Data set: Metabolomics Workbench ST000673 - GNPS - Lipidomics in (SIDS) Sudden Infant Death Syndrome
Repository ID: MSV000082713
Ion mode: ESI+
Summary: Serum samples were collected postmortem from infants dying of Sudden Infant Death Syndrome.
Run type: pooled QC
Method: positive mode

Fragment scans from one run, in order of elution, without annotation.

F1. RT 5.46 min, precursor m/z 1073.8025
723.538 100, 1073.808 59, 664.465 22, 724.538 8, 540.473 4, 627.459 4
627.437 3

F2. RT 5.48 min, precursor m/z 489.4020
489.405 100, 59.063 10, 471.333 4, 317.110 3, 431.373 3, 472.337 3
294.201 1

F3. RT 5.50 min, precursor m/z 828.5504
828.560 100, 810.594 51, 184.073 17, 551.500 5, 683.448 2

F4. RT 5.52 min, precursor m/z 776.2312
776.230 100, 355.070 32, 371.102 32, 429.088 18, 445.118 18, 717.446 16
741.196 15, 593.454 15, 503.107 13, 184.073 13, 341.018 12, 281.050 12
223.064 5, 266.997 5, 297.082 4, 519.143 4, 723.535 4, 571.473 3
724.542 3, 617.178 2, 389.109 2, 415.043 2, 185.076 2, 591.356 2
689.572 1, 207.034 1, 644.469 1, 146.983 1

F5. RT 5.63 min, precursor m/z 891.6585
804.553 100, 806.510 20, 614.530 12, 184.073 9, 829.495 8, 891.652 7
611.321 6, 610.320 4

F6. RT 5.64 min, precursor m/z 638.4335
621.310 100, 638.433 51, 509.185 20, 565.247 15, 88.114 11, 453.122 6
335.175 4

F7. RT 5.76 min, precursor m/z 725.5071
666.478 100, 542.490 61, 335.123 9, 59.063 5, 184.069 4

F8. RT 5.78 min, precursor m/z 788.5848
730.538 100, 788.586 45, 184.073 13

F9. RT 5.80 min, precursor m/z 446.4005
165.091 100, 429.377 37, 428.364 18, 308.304 11, 139.075 6, 418.368 4
410.344 4, 289.284 4, 140.076 4, 405.301 3, 179.105 3, 203.113 3
404.358 3, 137.098 3, 109.106 3

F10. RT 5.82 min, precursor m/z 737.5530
737.551 100, 678.482 21, 554.486 13, 720.525 1, 184.071 1

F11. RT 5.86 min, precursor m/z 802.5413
802.540 100, 743.461 11, 619.471 11, 219.175 7, 220.177 3, 785.527 1
184.073 1, 597.492 1, 784.582 1

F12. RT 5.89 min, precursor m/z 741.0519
725.552 100, 703.573 75, 184.072 39, 666.485 30, 719.458 19, 741.056 19
542.484 17, 726.555 15, 704.559 7, 682.449 7, 595.459 4, 704.580 4

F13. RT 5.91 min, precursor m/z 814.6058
756.552 100, 814.599 23, 184.073 13, 629.541 6

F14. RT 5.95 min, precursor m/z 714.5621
703.572 100, 184.072 36, 666.481 36, 573.487 30, 542.488 18, 704.573 11
667.486 4

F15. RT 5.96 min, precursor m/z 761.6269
703.572 100, 184.073 20, 761.617 15

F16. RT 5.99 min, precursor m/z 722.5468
722.547 100, 520.507 7, 693.008 6, 502.497 6, 682.446 2, 462.796 2
693.510 1, 280.265 1, 581.487 1, 521.518 1, 503.499 1, 656.428 1
638.423 1, 652.431 1, 264.269 1, 346.012 1

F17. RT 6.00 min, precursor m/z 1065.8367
1065.838 100, 703.572 81, 725.552 44, 666.484 11, 184.074 10, 704.573 8
726.557 7, 704.600 3, 542.497 3

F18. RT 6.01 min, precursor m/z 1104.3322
1104.323 100, 725.555 45, 703.576 27, 726.560 27, 666.478 8, 727.572 7
184.074 6, 667.491 5, 704.578 5, 779.520 4, 780.552 4, 802.538 3
727.553 3, 727.527 3, 778.523 3, 543.497 3, 779.555 3, 780.502 2
542.470 2, 720.436 2, 778.552 1, 542.494 1

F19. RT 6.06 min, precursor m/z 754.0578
725.555 100, 703.576 73, 184.074 56, 666.484 31, 754.067 28, 621.480 14
745.475 12, 599.516 10, 726.551 10, 502.333 9, 565.503 8, 542.481 4
707.517 3, 707.529 3, 706.545 3, 704.581 3

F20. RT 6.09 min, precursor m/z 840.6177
782.568 100, 840.620 24, 184.073 11

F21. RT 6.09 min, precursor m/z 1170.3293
1170.321 100, 782.572 38, 805.548 18, 752.583 16, 729.592 14, 804.560 13
751.582 13, 184.075 11, 802.533 10, 806.555 9, 829.576 9, 751.559 8
753.577 8, 806.582 8, 780.540 8, 779.534 8, 780.562 6, 621.490 6
783.569 6, 778.519 6, 744.548 5, 804.587 5, 730.589 5, 766.531 5
756.535 5, 729.615 4, 1139.353 4, 805.582 4

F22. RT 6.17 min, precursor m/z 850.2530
850.250 100, 371.101 33, 355.069 29, 445.120 17, 429.089 14, 815.222 14
281.050 12, 184.073 11, 341.015 8, 503.105 8, 806.559 7, 297.077 4
519.131 3, 266.997 3, 207.030 3, 798.030 3, 223.063 3, 577.123 2
577.132 2, 752.575 2, 389.119 2, 297.094 2, 792.538 1, 804.540 1
792.591 1, 798.051 1, 221.080 1, 815.160 1

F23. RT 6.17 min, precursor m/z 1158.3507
727.566 100, 828.544 82, 806.561 58, 804.556 52, 184.071 50, 705.586 44
751.568 43, 807.574 43, 756.551 41, 728.578 37, 729.582 37, 829.552 35
782.567 32, 725.547 32, 754.536 31, 703.563 29, 752.582 29, 728.518 26
744.552 26, 805.548 21, 1126.833 20, 706.529 20, 706.586 19, 805.527 17
726.565 16, 770.570 16, 783.579 15, 706.607 15

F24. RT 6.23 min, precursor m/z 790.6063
732.552 100, 184.073 41, 649.517 13, 757.564 7, 756.551 4

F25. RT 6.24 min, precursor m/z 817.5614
806.567 100, 184.073 22, 807.569 18, 769.477 16, 645.483 14, 808.575 8
809.583 8, 810.582 6

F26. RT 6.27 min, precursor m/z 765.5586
624.506 100, 580.537 25, 623.502 7, 184.073 7

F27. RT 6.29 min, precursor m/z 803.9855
782.564 100, 745.476 93, 783.569 92, 621.486 85, 184.073 54, 784.576 36
758.567 10, 599.502 8, 185.077 6, 146.981 3

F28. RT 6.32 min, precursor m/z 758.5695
758.563 100, 184.071 28, 756.142 5, 124.999 3, 496.338 2, 184.856 2
185.167 2, 184.960 1, 185.065 1, 86.098 1

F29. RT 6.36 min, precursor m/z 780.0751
759.569 100, 758.566 62, 721.475 52, 760.573 52, 597.483 45, 184.073 42
575.502 10, 185.074 4, 146.981 4, 761.581 4

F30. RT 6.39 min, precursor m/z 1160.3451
780.548 100, 758.565 65, 1160.335 54, 804.550 54, 782.571 40, 781.550 26
721.476 10, 759.569 9, 184.071 9, 745.470 7, 805.546 5, 808.580 4
783.554 3, 760.590 3, 621.491 3, 783.578 3
